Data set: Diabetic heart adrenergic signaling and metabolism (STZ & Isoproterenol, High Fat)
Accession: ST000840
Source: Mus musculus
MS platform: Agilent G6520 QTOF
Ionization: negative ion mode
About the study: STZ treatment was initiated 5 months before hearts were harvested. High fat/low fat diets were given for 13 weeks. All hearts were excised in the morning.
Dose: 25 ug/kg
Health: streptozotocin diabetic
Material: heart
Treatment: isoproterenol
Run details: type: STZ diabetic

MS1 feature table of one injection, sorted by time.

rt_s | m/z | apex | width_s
757 | 363.061 | 1.5e3 | 25
757 | 862.504 | 1.5e3 | 58
757 | 836.495 | 1.3e3 | 12
759 | 270.834 | 1.1e3 | 35
759 | 959.452 | 8.9e2 | 35
761 | 165.032 | 3.0e3 | 10
761 | 196.913 | 1.3e3 | 12
762 | 368.743 | 1.5e3 | 25
762 | 260.869 | 1.3e3 | 98
762 | 287.042 | 1.1e3 | 10
762 | 214.862 | 1.1e3 | 33
762 | 405.144 | 9.7e2 | 51
763 | 110.893 | 3.2e3 | 110
763 | 225.089 | 2.0e3 | 27
765 | 111.013 | 1.2e3 | 12
765 | 334.809 | 9.7e2 | 9
765 | 288.793 | 9.2e2 | 67
766 | 114.920 | 1.5e3 | 86
766 | 370.739 | 1.1e3 | 69
766 | 94.975 | 9.0e2 | 90
767 | 222.877 | 2.0e3 | 37
767 | 350.772 | 1.4e3 | 89
767 | 304.769 | 9.5e2 | 11
768 | 278.836 | 2.3e3 | 120
768 | 443.116 | 1.9e3 | 116
768 | 352.770 | 1.6e3 | 76
768 | 374.761 | 1.4e3 | 46
768 | 360.783 | 8.0e2 | 60
769 | 172.990 | 9.7e2 | 15
770 | 308.087 | 3.1e3 | 10
770 | 334.804 | 1.1e3 | 24
770 | 180.944 | 1.1e3 | 59
770 | 603.941 | 8.8e2 | 60
771 | 276.842 | 2.5e3 | 91
771 | 342.812 | 1.6e3 | 100
772 | 358.786 | 1.9e3 | 82
772 | 296.807 | 1.8e3 | 89
772 | 432.719 | 1.2e3 | 69
773 | 212.865 | 1.2e3 | 102
773 | 873.461 | 8.6e2 | 101
774 | 366.747 | 1.2e3 | 50
775 | 156.983 | 3.0e3 | 78
775 | 368.742 | 1.5e3 | 61
776 | 442.120 | 1.2e3 | 117
776 | 503.255 | 1.0e3 | 64
777 | 334.804 | 9.3e2 | 5
778 | 138.934 | 4.2e3 | 121
778 | 327.219 | 9.4e2 | 43
778 | 414.750 | 8.9e2 | 57
778 | 302.768 | 8.1e2 | 43
779 | 290.076 | 2.6e3 | 12
779 | 310.783 | 2.4e3 | 79
779 | 230.835 | 1.4e3 | 62
779 | 405.141 | 1.1e3 | 60
779 | 489.257 | 8.5e2 | 15
781 | 312.782 | 1.7e3 | 69
782 | 334.811 | 9.8e2 | 43
783 | 195.042 | 3.7e3 | 18
783 | 872.462 | 1.7e3 | 97
784 | 256.224 | 1.2e3 | 13
785 | 441.117 | 3.4e3 | 115
785 | 60.990 | 1.8e3 | 91
786 | 292.816 | 2.4e3 | 71
786 | 156.906 | 1.5e3 | 78
786 | 247.030 | 1.0e3 | 8
788 | 270.836 | 1.0e3 | 9
789 | 294.809 | 3.8e3 | 93
791 | 238.851 | 2.5e3 | 87
791 | 416.745 | 1.2e3 | 79
791 | 241.084 | 8.3e2 | 28
793 | 374.763 | 1.2e3 | 25
794 | 132.932 | 2.8e3 | 107
794 | 304.764 | 9.5e2 | 62
796 | 114.974 | 1.9e3 | 54
796 | 188.896 | 1.5e3 | 100
796 | 112.890 | 9.9e2 | 51
796 | 192.948 | 8.1e2 | 34
797 | 260.103 | 1.7e3 | 10
797 | 307.102 | 1.4e3 | 12
798 | 117.012 | 1.6e3 | 11
798 | 116.030 | 9.4e2 | 10
799 | 230.902 | 1.1e3 | 68
799 | 176.037 | 1.0e3 | 26
800 | 222.876 | 1.6e3 | 51
800 | 228.838 | 1.5e3 | 92
801 | 196.914 | 1.1e3 | 23
801 | 529.268 | 8.7e2 | 40
802 | 270.839 | 8.6e2 | 16
804 | 247.033 | 1.1e3 | 33
805 | 154.913 | 4.2e3 | 20
805 | 248.963 | 1.2e3 | 117
806 | 112.045 | 1.2e3 | 33
807 | 432.715 | 9.8e2 | 8
807 | 489.256 | 8.8e2 | 27
807 | 136.929 | 8.2e2 | 55
809 | 487.264 | 1.2e3 | 96
809 | 862.492 | 1.2e3 | 16
809 | 134.926 | 8.4e2 | 12
810 | 503.259 | 8.1e2 | 17
811 | 470.238 | 8.9e2 | 84
812 | 72.966 | 1.2e3 | 73
814 | 366.745 | 8.3e2 | 9
815 | 180.941 | 1.0e3 | 9
815 | 280.832 | 8.0e2 | 21
816 | 214.860 | 9.3e2 | 10
816 | 345.077 | 8.0e2 | 38
817 | 196.911 | 1.0e3 | 15
817 | 327.218 | 9.3e2 | 75
817 | 176.039 | 8.5e2 | 11
818 | 193.030 | 1.1e3 | 8
819 | 374.759 | 9.3e2 | 18
821 | 836.503 | 1.1e3 | 47
822 | 259.117 | 9.6e2 | 9
822 | 282.241 | 8.2e2 | 9
823 | 352.771 | 9.9e2 | 6
823 | 862.503 | 9.7e2 | 8
825 | 433.278 | 1.0e3 | 78
826 | 136.928 | 8.4e2 | 10
827 | 204.966 | 1.1e3 | 10
828 | 333.050 | 1.3e3 | 10
829 | 122.962 | 1.1e3 | 22
829 | 368.740 | 8.8e2 | 5
834 | 347.878 | 9.4e2 | 4
834 | 301.868 | 9.1e2 | 8
834 | 299.873 | 8.4e2 | 7
835 | 243.908 | 4.5e3 | 12
835 | 307.886 | 2.6e3 | 10
835 | 291.912 | 2.4e3 | 9
835 | 245.905 | 2.4e3 | 9
835 | 251.978 | 1.7e3 | 11
835 | 275.938 | 9.7e2 | 7
836 | 227.936 | 4.3e3 | 10
836 | 209.969 | 3.6e3 | 10
836 | 267.951 | 2.4e3 | 11
836 | 134.888 | 2.0e3 | 24
836 | 436.879 | 1.3e3 | 6
836 | 414.893 | 1.1e3 | 4
837 | 189.980 | 3.3e3 | 10
837 | 309.017 | 2.3e3 | 10
837 | 229.932 | 1.8e3 | 10
837 | 205.953 | 1.7e3 | 5
837 | 211.963 | 1.1e3 | 9
837 | 452.857 | 8.8e2 | 5
838 | 346.973 | 4.5e3 | 8
838 | 511.955 | 3.8e3 | 7
838 | 495.981 | 3.4e3 | 7
838 | 533.934 | 2.6e3 | 8
838 | 517.962 | 1.7e3 | 7
838 | 571.894 | 1.4e3 | 6
838 | 965.591 | 1.4e3 | 11
838 | 704.928 | 1.3e3 | 6
838 | 191.977 | 1.2e3 | 10
838 | 688.952 | 1.2e3 | 5
838 | 555.917 | 1.1e3 | 7
838 | 513.955 | 1.0e3 | 8
838 | 480.008 | 8.9e2 | 7
839 | 458.026 | 3.0e3 | 6
839 | 442.052 | 1.0e3 | 4
840 | 170.094 | 8.8e2 | 13
840 | 207.949 | 8.2e2 | 10
841 | 488.015 | 1.5e3 | 7
842 | 525.973 | 2.7e3 | 8
842 | 509.996 | 2.2e3 | 8
842 | 323.034 | 2.1e3 | 9
842 | 547.951 | 1.9e3 | 6
842 | 531.978 | 1.2e3 | 8
843 | 360.988 | 3.2e3 | 8
843 | 524.012 | 1.3e3 | 8
844 | 394.937 | 2.1e3 | 6
844 | 561.968 | 1.7e3 | 7
844 | 599.923 | 1.1e3 | 9
845 | 129.029 | 4.0e3 | 10
845 | 539.986 | 1.8e3 | 7
845 | 545.992 | 1.0e3 | 7
845 | 583.951 | 9.4e2 | 8
846 | 337.049 | 2.6e3 | 9
846 | 560.010 | 1.1e3 | 7
846 | 591.952 | 1.1e3 | 8
846 | 448.931 | 9.9e2 | 7
846 | 979.608 | 9.3e2 | 10
846 | 538.025 | 8.8e2 | 6
847 | 375.004 | 3.9e3 | 9
847 | 219.968 | 3.1e3 | 12
847 | 575.980 | 1.9e3 | 8
847 | 613.933 | 1.2e3 | 6
847 | 560.004 | 1.1e3 | 8
847 | 591.959 | 1.1e3 | 8
847 | 553.998 | 9.0e2 | 4
848 | 241.951 | 3.9e3 | 12
848 | 203.995 | 3.6e3 | 12
848 | 223.984 | 3.3e3 | 12
848 | 259.920 | 2.3e3 | 9
848 | 281.965 | 2.2e3 | 11
848 | 221.967 | 1.8e3 | 8
848 | 464.909 | 1.3e3 | 10
848 | 597.963 | 1.0e3 | 9
849 | 257.923 | 4.2e3 | 12
849 | 239.958 | 4.1e3 | 12
849 | 265.993 | 1.7e3 | 13
849 | 466.903 | 9.3e2 | 6
